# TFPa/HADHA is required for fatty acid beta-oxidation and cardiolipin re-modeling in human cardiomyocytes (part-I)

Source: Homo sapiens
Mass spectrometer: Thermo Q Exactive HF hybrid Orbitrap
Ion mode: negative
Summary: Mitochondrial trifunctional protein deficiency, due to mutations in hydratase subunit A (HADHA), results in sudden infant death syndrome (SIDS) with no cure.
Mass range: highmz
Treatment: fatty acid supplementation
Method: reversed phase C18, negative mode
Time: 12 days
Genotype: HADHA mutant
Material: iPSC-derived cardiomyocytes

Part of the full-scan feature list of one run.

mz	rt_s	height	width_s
1387.9600	320	2.7e4	3
1608.1396	320	1.1e5	4
1886.9095	320	8.8e4	3
1861.8986	320	4.9e4	2
1286.0386	320	3.5e4	4
1379.9879	320	2.4e4	5
1572.1211	320	7.2e4	3
1563.1726	320	4.7e4	2
1520.1292	320	2.2e4	2
1900.9153	321	9.0e4	3
1925.3012	321	6.9e4	2
1406.0601	321	4.0e4	3
1595.1268	321	3.9e4	3
1928.3163	321	2.8e4	2
1615.1716	321	8.7e4	4
1549.1959	321	3.5e4	2
1407.4895	321	2.3e4	2
1211.7509	321	1.1e5	2
1926.3017	321	8.4e4	3
1238.7718	321	7.2e4	3
1901.9156	321	4.5e4	3
1899.9152	321	4.5e4	2
1326.4260	321	3.3e4	3
1874.9041	321	2.7e4	2
1260.7941	321	2.4e4	2
1634.1525	322	7.9e4	2
1901.4218	322	7.5e4	3
1640.1862	322	3.7e4	3
1478.1121	322	3.5e4	2
1398.0248	322	3.4e4	2
1339.4350	322	3.4e4	1
1620.1314	322	2.5e4	1
1927.9358	322	4.9e4	2
1925.9210	322	4.9e4	3
1575.2107	323	4.2e4	2
1419.9952	323	2.3e4	1
1938.9340	323	1.3e5	4
1937.9267	323	3.5e4	4
1952.9472	323	2.3e4	1
1801.2909	324	2.2e4	3
1660.1734	324	1.3e5	5
1912.9159	324	9.2e4	5
1578.4815	324	7.8e4	3
1595.5314	324	4.4e4	2
1462.1056	324	4.2e4	3
1613.1936	324	3.7e4	6
1466.0608	324	3.3e4	4
1504.2459	324	2.5e4	1
1658.7545	324	2.3e4	2
1504.1303	324	1.7e5	3
1577.9242	324	1.5e5	4
1475.0878	324	7.6e4	2
1958.4482	324	7.0e4	3
1578.8569	324	5.6e4	3
1959.9612	324	4.5e4	3
1578.5491	324	3.2e4	1
1520.0993	324	2.9e4	5
1941.9501	324	3.7e4	4
1959.4534	325	7.1e4	3
1957.9556	325	3.3e4	2
1663.1806	325	3.1e4	4
1579.3660	325	1.4e5	3
1487.1140	325	7.2e4	4
1612.1833	325	4.2e4	3
1563.1439	325	3.2e4	4
1351.9378	326	7.5e4	2
1731.7296	326	4.1e4	2
1646.1540	326	2.8e4	3
1548.1210	326	1.8e5	7
1516.0762	326	1.4e5	3
1264.8331	326	5.9e4	3
1492.0700	326	5.7e4	3
1938.4332	326	5.0e4	4
1588.1782	326	4.0e4	3
1490.0611	326	3.7e4	2
1557.1358	326	3.0e4	6
1598.1382	327	5.8e4	10
1475.0652	327	4.0e4	2
1964.4476	327	3.5e4	3
1757.7399	327	2.6e4	2
1366.4541	327	2.4e4	3
1280.0448	327	1.3e5	3
1451.0877	327	6.6e4	3
1951.4409	327	2.4e4	2
1377.4470	327	3.1e4	2
1977.4504	328	3.5e4	3
1364.9439	328	2.4e4	3
1300.0563	328	1.0e5	3
1546.1194	328	9.6e4	3
1664.1868	328	8.9e4	3
1450.0861	328	7.8e4	3
1356.0955	328	5.8e4	4
1505.0735	328	4.5e4	3
1583.1692	328	4.4e4	2
1354.0664	328	3.6e4	2
1650.1713	328	3.3e4	3
1326.0561	328	2.7e4	3
1488.0757	328	2.6e4	2
1989.9550	328	2.6e4	3
1530.0913	328	4.6e4	3
1542.0888	329	1.7e5	3
1382.1172	329	1.3e5	3
1587.1191	329	1.1e5	3
1704.2152	329	1.0e5	2
1713.2075	329	8.4e4	4
1499.0646	329	6.2e4	3
1977.9543	329	5.6e4	2
1378.4572	329	4.2e4	4
1282.0646	329	3.8e4	3
1736.2008	329	3.8e4	2
1406.1185	329	2.9e4	2
1557.1644	329	2.5e4	4
1976.9467	329	2.2e4	4
1712.2039	330	8.3e4	4
1577.2236	330	7.5e4	3
1979.4639	330	3.9e4	4
1966.4583	330	3.8e4	4
1368.1027	330	2.5e4	1
1327.0608	330	2.4e4	2
1593.1831	330	1.4e5	7
1574.1327	330	1.4e5	6
1474.0614	330	6.3e4	5
1668.2065	330	5.1e4	4
1567.1674	330	3.9e4	3
1338.0710	330	3.4e4	2
1966.9590	330	3.3e4	3
1224.0253	330	2.6e4	2
1979.9662	330	2.5e4	4
1354.0837	330	2.4e4	2
1698.1871	331	4.4e4	5
1551.2061	331	3.1e4	2
1672.1714	331	2.9e4	4
1568.1090	331	2.7e4	2
1520.1503	331	6.1e4	3
1686.1874	331	4.7e4	3
1609.1727	331	2.5e4	3
1653.1814	331	2.3e4	7
1638.2039	331	1.6e5	4
1513.1293	331	1.1e5	3
1565.1569	331	8.8e4	3
1624.1753	331	7.1e4	4
1275.8298	331	6.3e4	3
1449.1374	331	6.1e4	2
1451.0752	331	5.1e4	4
1570.1039	331	3.3e4	3
1408.0389	331	2.5e4	3
1662.1947	331	2.3e4	3
1579.9714	331	2.2e4	3
1673.1737	332	3.0e4	3
1452.1294	332	1.5e5	3
1612.1894	332	1.2e5	3
1572.2081	332	4.6e4	4
1598.1569	332	4.1e4	2
1440.0434	332	3.3e4	2
1539.1401	332	2.9e4	2
1363.0598	332	2.8e4	3
1249.8147	332	1.7e5	4
1464.1212	332	1.6e5	3
1497.1111	332	9.5e4	2
1525.1338	332	4.9e4	4
1419.0405	332	4.3e4	3
1480.0894	332	3.2e4	3
1391.0109	332	2.6e4	3
1329.9248	332	2.3e4	2
1659.2304	333	3.9e4	1
1466.1364	333	3.3e4	2
1499.1360	333	2.9e4	3
1569.1210	333	2.3e4	4
1463.0782	334	5.8e4	6
1490.1201	334	2.7e4	2
1665.2235	334	2.2e4	4
1562.1364	334	2.0e5	3
1634.1308	334	7.9e4	3
1300.0561	334	7.4e4	3
1577.1333	335	1.8e5	4
1470.1414	335	7.1e4	3
1315.0737	335	4.1e4	4
1660.1526	335	4.1e4	3
1336.0764	335	2.8e4	3
1610.1331	335	2.0e5	3
1211.7504	335	1.9e5	3
1413.0775	335	1.8e5	3
1531.0943	335	1.4e5	3
1480.0729	335	1.2e5	3
1491.0459	335	1.2e5	2
1516.0706	335	1.1e5	4
1608.1209	335	1.1e5	5
1441.0269	335	7.8e4	5
1265.8536	335	6.5e4	4
1379.9360	335	6.0e4	2
1290.8801	335	4.8e4	2
1337.8918	335	3.8e4	1
1327.8097	335	3.3e4	2
1606.0953	335	3.1e4	3
1405.9640	335	3.0e4	2
1534.3167	335	1.7e5	3
1533.8506	335	1.7e5	3
1470.0572	335	1.2e5	4
1535.2741	335	1.0e5	3
1534.3841	335	5.9e4	3
1548.1060	335	5.6e4	1
1490.0613	335	4.9e4	3
1632.0543	335	3.6e4	2
1367.8408	336	7.1e4	4
1444.0436	336	5.2e4	2
1533.7858	336	4.4e4	3
1307.8191	336	1.4e5	4
1356.0822	336	1.1e5	2
1565.1288	336	6.1e4	3
1404.9643	336	2.8e4	3
1220.7800	336	2.4e4	3
1532.9406	336	3.4e4	2
1452.9788	336	2.5e4	2
1510.3138	337	5.6e4	2
1595.2129	337	4.7e4	3
1471.0589	337	5.6e4	3
1445.0544	337	5.3e4	2
1511.2712	337	5.0e4	2
1549.1015	337	4.3e4	2
1613.1485	337	3.4e4	3
1292.8786	337	2.7e4	2
1417.0250	337	2.4e4	3
1521.1552	337	6.1e4	2
1510.8604	337	5.6e4	1
1389.0763	337	5.5e4	3
1582.0888	337	5.4e4	1
1310.8261	337	3.1e4	3
1355.9369	337	2.7e4	1
1405.9629	337	2.3e4	1
1567.1108	337	2.2e4	3
1567.1355	338	2.7e4	5
1571.2123	338	2.4e4	2
1490.1134	338	1.4e5	4
1516.1185	338	9.1e4	2
1582.0755	338	5.2e4	1
1606.1745	338	5.2e4	3
1632.2008	338	2.3e4	3
1523.1539	338	2.3e4	1
1531.1477	338	6.5e4	2
1434.0867	338	3.1e4	2
1539.1535	339	1.8e5	3
1508.0654	339	1.0e5	3
1637.1518	339	3.7e4	7
1551.1797	339	2.6e4	2
1654.1922	339	2.4e4	3
1566.0891	340	2.2e4	2
1516.0634	340	1.5e5	2
1393.8563	340	1.1e5	3
1618.1375	340	3.6e4	1
1379.8408	340	2.6e4	2
1456.0753	340	2.2e4	4
1548.1714	340	1.4e5	4
1540.0794	340	1.3e5	4
1568.1251	340	1.1e5	5
1592.1195	340	8.4e4	3
1442.0626	340	4.1e4	2
1305.8399	340	2.7e4	3
1398.0851	341	1.9e5	3
1279.8254	341	1.4e5	4
1289.0626	341	1.0e5	5
1574.1809	341	8.6e4	5
1249.8632	341	5.3e4	5
1426.0331	341	4.6e4	4
1638.1823	341	4.2e4	5
1365.9507	341	4.2e4	5
1400.0906	341	4.1e4	3
1549.0770	341	3.9e4	2
1613.1754	341	3.8e4	6
1474.0543	341	3.5e4	3
1388.9682	341	3.3e4	3
1746.1548	341	3.1e4	2
1391.0931	341	2.7e4	2
1601.0641	341	2.5e4	4
1251.8652	341	2.4e4	3
1501.8681	342	7.3e4	3
1425.0328	342	4.9e4	5
1596.1892	342	3.8e4	2
1346.1007	342	3.0e4	3
1346.9169	342	2.4e4	3
1500.0718	342	1.4e5	3
1399.0881	342	7.9e4	4
1550.0931	342	6.0e4	8
1575.1829	342	4.2e4	7
1455.0736	342	2.9e4	4
1579.9727	342	2.2e4	2
1572.1711	342	1.5e5	6
1586.1517	342	1.4e5	5
1288.0614	342	1.2e5	4
1444.1156	342	1.1e5	3
1463.1257	342	1.1e5	4
1282.0662	342	9.8e4	3
1502.3213	342	8.0e4	3
1287.0747	342	5.5e4	3
1514.0882	342	5.4e4	2
1321.8963	342	3.0e4	3
1450.0636	343	2.0e5	2
1264.0549	343	1.5e5	3
1397.0830	343	1.5e5	4
1363.9474	343	6.9e4	5
1475.0539	343	6.1e4	5
1645.1579	343	5.5e4	3
1320.0832	343	5.0e4	2
1274.8843	343	4.6e4	5
1308.0757	343	3.9e4	6
1499.0570	343	3.6e4	1
1567.1681	343	3.1e4	2
1366.1046	343	2.2e4	2
1482.0869	343	3.5e4	2
1446.1225	343	4.6e4	3
1302.0729	343	3.8e4	1
1321.0840	343	3.0e4	2
1319.0979	343	2.9e4	2
1276.8831	343	2.5e4	6
1570.1414	344	1.8e5	6
1682.2322	344	1.6e5	3
1553.1097	344	1.1e5	4
1664.2225	344	8.2e4	3
1668.2206	344	6.9e4	4
1644.1491	344	5.4e4	3
1576.2014	344	5.1e4	5
1481.1664	344	3.4e4	2
1600.1834	344	3.3e4	3
1389.9662	344	3.1e4	5
1646.1682	344	3.0e4	5
1653.1931	344	2.5e4	4
1650.2020	344	2.5e4	4
1379.9897	344	2.2e4	13
1645.2201	344	3.6e4	2
1488.1363	345	1.6e5	7
1684.2348	345	9.4e4	4
1598.2083	345	6.7e4	3
1669.2221	345	6.6e4	3
1630.2138	345	5.7e4	4
1640.2212	345	5.7e4	4
1340.0868	345	5.5e4	3
1600.1503	345	3.0e4	2
1602.2079	345	1.9e5	3
1580.1557	345	1.3e5	6
1574.2126	345	6.5e4	3
1671.1722	345	4.8e4	5
1386.1289	345	4.6e4	2
1593.1838	345	3.9e4	3
1652.1960	345	3.2e4	4
1390.9663	345	2.6e4	4
1626.2063	345	2.4e4	3
1627.2049	345	2.2e4	4
1334.0963	346	4.4e4	4
1549.1392	346	4.2e4	3
1644.2251	346	3.2e4	2
1560.1222	346	2.4e4	3
1698.2210	346	3.0e4	3
1515.1582	346	1.5e5	4
1487.1269	346	1.1e5	3
1604.1679	346	1.0e5	3
1619.2336	346	8.5e4	3
1360.1128	346	8.0e4	3
1576.0985	346	6.3e4	3
1423.1101	346	6.1e4	3
1575.2183	346	5.7e4	3
1567.1004	346	5.6e4	3
1551.0945	346	5.4e4	8
1597.1476	346	4.4e4	4
1708.2482	346	3.9e4	4
1561.1882	346	3.1e4	2
1633.2201	346	3.0e4	3
1620.2174	346	2.9e4	3
1686.2225	346	2.5e4	4
1466.9100	346	2.2e4	3
1536.1918	347	1.2e5	3
1856.2927	347	3.6e4	3
1885.3449	347	2.6e4	3
1336.1060	347	2.2e4	3
1656.2071	347	2.9e4	5
1642.2369	347	1.6e5	3
1318.0688	347	6.6e4	1
1628.2241	347	6.5e4	3
1350.0298	347	6.1e4	3
1535.1449	347	6.1e4	4
1709.2506	347	3.8e4	4
1371.8517	347	3.2e4	2
1627.1834	347	2.7e4	2
1830.2731	347	2.6e4	4
1667.2359	347	2.5e4	2
1598.1501	347	2.3e4	2
1442.0528	347	2.2e4	3
1326.0719	347	2.2e4	2
1294.0667	348	9.9e4	4
1606.1720	348	8.3e4	6
1276.0560	348	5.5e4	4
1307.0926	348	4.9e4	5
1418.0595	348	4.4e4	4
1622.1567	348	4.1e4	4
1694.2417	348	3.2e4	4
1636.6260	348	3.0e4	2
1265.3331	348	3.0e4	2
1262.8255	348	2.9e4	2
1509.1282	348	2.7e4	3
1734.2566	348	2.7e4	2
1448.0428	348	2.5e4	3
1664.1158	348	2.5e4	1
